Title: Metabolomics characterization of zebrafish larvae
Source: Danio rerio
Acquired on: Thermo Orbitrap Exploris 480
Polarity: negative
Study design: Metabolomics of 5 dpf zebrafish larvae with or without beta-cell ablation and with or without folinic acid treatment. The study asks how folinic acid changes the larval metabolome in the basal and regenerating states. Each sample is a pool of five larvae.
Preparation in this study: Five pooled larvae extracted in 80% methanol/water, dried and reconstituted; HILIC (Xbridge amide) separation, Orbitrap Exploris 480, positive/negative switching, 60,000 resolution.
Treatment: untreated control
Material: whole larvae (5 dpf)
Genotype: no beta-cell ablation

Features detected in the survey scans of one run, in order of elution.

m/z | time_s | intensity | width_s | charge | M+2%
236.066 | 344 | 4.3e5 | 22 | - | -
163.039 | 344 | 1.5e5 | 23 | - | -
293.151 | 344 | 1.3e5 | 19 | - | -
252.074 | 344 | 1.2e5 | 21 | - | -
238.065 | 344 | 7.6e4 | 34 | - | -
325.092 | 344 | 6.8e4 | 18 | - | -
141.019 | 344 | 6.2e4 | 9 | - | -
423.138 | 345 | 5.6e4 | 9 | - | -
172.044 | 346 | 1.0e5 | 28 | - | -
116.929 | 346 | 3.8e5 | 19 | - | -
388.112 | 346 | 1.2e5 | 8 | - | -
208.077 | 346 | 6.7e4 | 10 | - | -
253.075 | 346 | 5.8e4 | 31 | - | -
164.058 | 347 | 3.2e5 | 28 | - | -
823.556 | 347 | 2.6e5 | 39 | - | -
256.095 | 347 | 1.5e5 | 26 | - | -
397.116 | 347 | 1.3e5 | 9 | - | -
159.034 | 347 | 1.2e5 | 14 | - | -
737.496 | 347 | 1.1e5 | 28 | - | -
187.055 | 347 | 7.9e4 | 14 | - | -
253.050 | 347 | 6.3e4 | 15 | - | -
797.545 | 348 | 1.2e5 | 35 | - | -
157.012 | 348 | 5.5e4 | 20 | - | -
209.080 | 350 | 5.8e5 | 10 | - | -
159.028 | 350 | 4.3e5 | 14 | - | -
198.019 | 350 | 9.2e4 | 22 | - | -
108.020 | 350 | 5.7e4 | 7 | - | -
104.025 | 350 | 3.2e5 | 6 | - | -
103.015 | 351 | 1.1e5 | 5 | - | -
91.031 | 351 | 7.5e4 | 9 | - | -
79.030 | 352 | 5.0e5 | 11 | - | -
96.020 | 352 | 7.0e4 | 21 | - | -
140.010 | 352 | 6.8e4 | 16 | - | -
99.009 | 354 | 2.1e5 | 3 | - | -
227.202 | 354 | 5.9e4 | 42 | - | -
103.015 | 355 | 1.2e5 | 3 | - | -
265.100 | 355 | 8.4e4 | 30 | - | -
746.579 | 355 | 8.2e4 | 22 | - | -
798.548 | 355 | 5.7e4 | 30 | - | -
782.582 | 355 | 1.2e5 | 13 | 1 | 16
303.130 | 355 | 8.4e4 | 13 | - | -
114.031 | 356 | 1.3e5 | 5 | - | -
749.579 | 356 | 6.3e4 | 14 | - | -
785.582 | 358 | 6.9e4 | 12 | 1 | -
79.030 | 359 | 4.8e5 | 16 | - | -
116.929 | 359 | 3.8e5 | 24 | - | -
103.015 | 359 | 1.0e5 | 9 | - | -
97.004 | 359 | 7.7e4 | 19 | - | -
104.025 | 359 | 3.2e5 | 12 | 1 | -
236.043 | 359 | 1.8e5 | 11 | - | -
158.034 | 359 | 5.7e4 | 20 | - | -
248.060 | 360 | 9.5e4 | 51 | - | -
126.965 | 361 | 3.1e5 | 26 | - | -
114.031 | 361 | 1.0e5 | 12 | - | -
773.544 | 361 | 5.7e4 | 20 | - | -
746.513 | 361 | 1.0e5 | 45 | - | -
165.023 | 362 | 1.3e5 | 66 | - | -
251.059 | 363 | 3.7e5 | 46 | - | -
265.075 | 363 | 2.6e5 | 147 | - | -
852.566 | 363 | 1.5e5 | 26 | - | -
799.559 | 363 | 8.3e4 | 31 | - | -
241.030 | 363 | 5.9e4 | 22 | - | -
877.578 | 363 | 5.7e4 | 52 | - | -
214.996 | 365 | 1.0e5 | 31 | - | -
225.024 | 365 | 6.7e4 | 18 | - | -
182.997 | 366 | 1.1e5 | 5 | - | -
130.051 | 367 | 1.1e5 | 12 | - | -
243.124 | 367 | 7.0e4 | 10 | - | -
274.112 | 367 | 3.6e5 | 10 | 1 | -
238.996 | 368 | 3.9e5 | 14 | 1 | -
99.009 | 368 | 2.7e5 | 42 | - | -
254.991 | 368 | 1.5e5 | 12 | - | -
271.023 | 368 | 1.4e5 | 12 | - | -
221.039 | 368 | 1.2e5 | 40 | - | -
255.009 | 368 | 9.3e4 | 12 | - | -
840.530 | 368 | 8.6e4 | 22 | - | -
747.522 | 368 | 6.5e4 | 42 | - | -
720.498 | 368 | 6.3e4 | 34 | - | -
255.089 | 368 | 5.6e4 | 6 | - | -
253.012 | 369 | 2.3e5 | 14 | - | -
139.985 | 369 | 2.1e5 | 9 | - | -
231.087 | 369 | 1.2e5 | 6 | - | -
172.958 | 369 | 9.2e4 | 13 | - | -
741.902 | 369 | 8.8e4 | 5 | 2 | -
140.986 | 369 | 3.6e5 | 92 | - | -
112.986 | 369 | 3.0e5 | 58 | - | -
218.069 | 369 | 1.3e5 | 3 | - | -
231.124 | 369 | 6.3e4 | 5 | - | -
864.576 | 370 | 3.1e5 | 50 | - | -
176.039 | 370 | 2.9e5 | 24 | - | -
222.100 | 370 | 1.9e5 | 16 | - | -
158.082 | 370 | 1.3e5 | 5 | - | -
210.044 | 370 | 1.3e5 | 4 | - | -
876.576 | 370 | 9.0e4 | 25 | - | -
237.044 | 370 | 8.5e4 | 3 | - | -
418.137 | 370 | 8.5e4 | 15 | - | -
359.125 | 370 | 6.8e4 | 4 | - | -
334.133 | 370 | 6.8e4 | 5 | - | -
168.060 | 371 | 5.4e5 | 5 | 1 | -
95.025 | 371 | 3.1e5 | 43 | - | -
296.100 | 371 | 3.0e5 | 5 | - | -
201.088 | 371 | 2.2e5 | 5 | - | -
849.567 | 371 | 2.2e5 | 46 | - | -
539.250 | 371 | 1.9e5 | 4 | 1 | -
242.187 | 371 | 1.8e5 | 9 | - | -
229.108 | 371 | 1.6e5 | 6 | - | -
873.576 | 371 | 1.6e5 | 50 | - | -
482.756 | 371 | 1.1e5 | 19 | - | -
136.892 | 371 | 7.5e4 | 10 | - | -
326.074 | 371 | 5.8e5 | 4 | 1 | 9
264.107 | 371 | 4.5e5 | 5 | - | -
205.035 | 371 | 3.5e5 | 9 | 1 | -
537.234 | 371 | 3.5e5 | 4 | 1 | -
281.099 | 371 | 2.3e5 | 5 | - | -
446.238 | 371 | 2.1e5 | 3 | - | -
212.050 | 371 | 1.6e5 | 5 | - | -
328.056 | 371 | 1.4e5 | 4 | - | -
321.109 | 371 | 1.3e5 | 5 | - | -
266.104 | 371 | 1.2e5 | 5 | - | -
410.131 | 371 | 9.3e4 | 3 | - | -
211.109 | 371 | 7.9e4 | 5 | - | -
445.136 | 371 | 7.7e4 | 5 | - | -
445.200 | 371 | 7.6e4 | 3 | - | -
392.120 | 371 | 6.9e4 | 3 | - | -
316.121 | 371 | 6.8e4 | 4 | - | -
381.153 | 371 | 6.4e4 | 4 | - | -
217.108 | 371 | 6.1e4 | 8 | - | -
707.332 | 371 | 5.8e4 | 3 | - | -
318.029 | 372 | 4.8e5 | 5 | - | -
215.997 | 372 | 3.5e5 | 5 | - | -
88.040 | 372 | 3.3e5 | 4 | - | -
226.124 | 372 | 3.3e5 | 4 | - | -
104.025 | 372 | 3.0e5 | 20 | - | -
200.986 | 372 | 3.0e5 | 5 | - | -
146.082 | 372 | 2.3e5 | 4 | - | -
353.162 | 372 | 2.1e5 | 5 | 2 | -
457.268 | 372 | 1.7e5 | 3 | - | -
219.101 | 372 | 1.7e5 | 4 | - | -
328.151 | 372 | 1.4e5 | 4 | - | -
364.118 | 372 | 1.4e5 | 4 | - | -
230.135 | 372 | 1.2e5 | 4 | - | -
153.099 | 372 | 8.4e4 | 4 | - | -
339.166 | 372 | 7.7e4 | 4 | - | -
92.048 | 372 | 6.8e4 | 3 | - | -
263.104 | 372 | 6.8e4 | 4 | - | -
266.009 | 372 | 6.7e4 | 3 | - | -
436.146 | 372 | 6.7e4 | 3 | - | -
300.106 | 372 | 6.6e4 | 3 | - | -
316.080 | 372 | 6.5e4 | 3 | - | -
147.066 | 372 | 5.8e4 | 6 | - | -
295.140 | 373 | 3.2e5 | 4 | - | -
565.200 | 373 | 3.2e5 | 3 | - | -
284.125 | 373 | 3.0e5 | 4 | - | -
385.572 | 373 | 2.9e5 | 4 | - | -
212.023 | 373 | 1.8e5 | 3 | - | -
627.375 | 373 | 1.6e5 | 5 | 1 | -
150.995 | 373 | 1.6e5 | 4 | - | -
180.082 | 373 | 1.3e5 | 9 | - | -
385.070 | 373 | 1.2e5 | 5 | - | -
300.040 | 373 | 1.2e5 | 5 | - | -
260.096 | 373 | 1.1e5 | 6 | - | -
231.018 | 373 | 1.0e5 | 3 | - | -
185.082 | 373 | 8.5e4 | 11 | - | -
469.228 | 373 | 6.4e4 | 3 | - | -
351.123 | 373 | 5.7e4 | 3 | - | -
403.162 | 374 | 5.8e5 | 3 | 1 | -
341.037 | 374 | 4.9e5 | 3 | - | -
119.035 | 374 | 3.9e5 | 6 | - | -
152.996 | 374 | 3.4e5 | 5 | - | -
328.045 | 374 | 3.3e5 | 5 | - | -
187.073 | 374 | 3.1e5 | 5 | - | -
287.125 | 374 | 3.0e5 | 5 | 1 | -
221.067 | 374 | 2.7e5 | 6 | - | -
167.079 | 374 | 2.3e5 | 4 | - | -
251.113 | 374 | 2.3e5 | 5 | - | -
342.060 | 374 | 2.3e5 | 5 | - | -
156.006 | 374 | 2.2e5 | 5 | - | -
305.018 | 374 | 2.0e5 | 4 | - | -
207.087 | 374 | 1.9e5 | 4 | - | -
174.077 | 374 | 1.8e5 | 5 | - | -
290.034 | 374 | 1.7e5 | 3 | - | -
77.015 | 374 | 1.7e5 | 5 | - | -
236.035 | 374 | 1.6e5 | 3 | - | -
404.138 | 374 | 1.4e5 | 5 | - | -
237.055 | 374 | 1.4e5 | 3 | - | -
215.056 | 374 | 1.4e5 | 4 | - | -
362.084 | 374 | 1.3e5 | 5 | - | -
379.172 | 374 | 1.3e5 | 3 | - | -
302.996 | 374 | 1.3e5 | 3 | - | -
625.359 | 374 | 1.2e5 | 7 | - | -
788.522 | 374 | 1.2e5 | 47 | - | -
159.041 | 374 | 1.1e5 | 4 | - | -
276.091 | 374 | 1.0e5 | 3 | - | -
250.024 | 374 | 1.0e5 | 5 | - | -
244.100 | 374 | 1.0e5 | 5 | - | -
764.514 | 374 | 9.4e4 | 33 | - | -
314.057 | 374 | 9.0e4 | 3 | - | -
271.082 | 374 | 8.5e4 | 6 | - | -
287.143 | 374 | 8.5e4 | 6 | - | -
414.137 | 374 | 8.1e4 | 6 | - | -
